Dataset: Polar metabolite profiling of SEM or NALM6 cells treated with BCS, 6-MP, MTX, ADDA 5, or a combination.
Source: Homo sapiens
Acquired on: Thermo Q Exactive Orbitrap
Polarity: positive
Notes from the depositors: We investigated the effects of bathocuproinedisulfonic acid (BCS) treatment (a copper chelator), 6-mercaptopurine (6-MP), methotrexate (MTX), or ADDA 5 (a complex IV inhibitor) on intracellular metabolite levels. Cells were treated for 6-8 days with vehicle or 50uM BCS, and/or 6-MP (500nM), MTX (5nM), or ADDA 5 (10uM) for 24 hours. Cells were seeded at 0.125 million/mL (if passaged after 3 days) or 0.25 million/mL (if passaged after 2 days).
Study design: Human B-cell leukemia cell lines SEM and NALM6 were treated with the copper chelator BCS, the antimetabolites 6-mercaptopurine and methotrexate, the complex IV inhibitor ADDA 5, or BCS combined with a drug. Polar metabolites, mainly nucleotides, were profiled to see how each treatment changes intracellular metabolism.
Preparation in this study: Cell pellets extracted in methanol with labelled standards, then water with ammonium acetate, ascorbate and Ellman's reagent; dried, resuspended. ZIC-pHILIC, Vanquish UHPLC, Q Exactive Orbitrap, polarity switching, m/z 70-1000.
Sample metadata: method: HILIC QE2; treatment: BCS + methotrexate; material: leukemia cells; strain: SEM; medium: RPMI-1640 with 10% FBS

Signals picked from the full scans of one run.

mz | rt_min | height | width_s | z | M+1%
701.556 | 2.02 | 8.1e5 | 18 | - | -
790.560 | 2.02 | 8.0e5 | 18 | - | -
767.576 | 2.02 | 6.1e5 | 18 | - | -
750.539 | 2.02 | 6.1e5 | 18 | - | -
99.068 | 2.02 | 5.6e5 | 15 | - | -
84.620 | 2.02 | 4.9e5 | 16 | - | -
793.592 | 2.02 | 4.7e5 | 18 | - | -
81.394 | 2.02 | 4.3e5 | 16 | - | -
209.117 | 2.02 | 4.1e5 | 19 | - | -
530.288 | 2.02 | 3.8e5 | 13 | - | -
364.150 | 2.02 | 3.6e5 | 6 | - | -
804.551 | 2.02 | 3.3e5 | 13 | - | -
705.525 | 2.02 | 2.9e5 | 15 | - | -
269.138 | 2.02 | 2.1e5 | 12 | - | -
502.293 | 2.02 | 1.8e5 | 9 | - | -
213.160 | 2.02 | 1.7e5 | 31 | - | -
124.083 | 2.04 | 1.8e6 | 21 | - | -
99.079 | 2.04 | 1.8e6 | 13 | - | -
264.078 | 2.04 | 1.4e6 | 15 | - | -
330.054 | 2.04 | 1.4e6 | 16 | - | -
797.623 | 2.04 | 1.2e6 | 18 | 1 | 31
98.047 | 2.04 | 8.5e5 | 13 | - | -
522.355 | 2.04 | 8.1e5 | 18 | - | -
96.056 | 2.04 | 6.3e5 | 15 | - | -
72.068 | 2.04 | 5.9e5 | 12 | - | -
544.340 | 2.04 | 4.7e5 | 15 | - | -
309.227 | 2.04 | 4.4e5 | 12 | - | -
266.075 | 2.04 | 3.9e5 | 13 | - | -
370.046 | 2.04 | 3.9e5 | 12 | - | -
124.124 | 2.04 | 3.3e5 | 30 | - | -
135.080 | 2.04 | 3.0e5 | 18 | - | -
80.049 | 2.04 | 2.3e5 | 27 | - | -
487.099 | 2.04 | 2.3e5 | 9 | - | -
175.148 | 2.04 | 2.2e5 | 12 | - | -
295.211 | 2.07 | 2.5e5 | 12 | - | -
107.060 | 2.09 | 1.8e6 | 10 | - | -
100.087 | 2.09 | 1.5e6 | 10 | - | -
109.076 | 2.09 | 1.2e6 | 9 | - | -
183.124 | 2.09 | 1.1e6 | 29 | - | -
158.092 | 2.09 | 1.1e6 | 34 | - | -
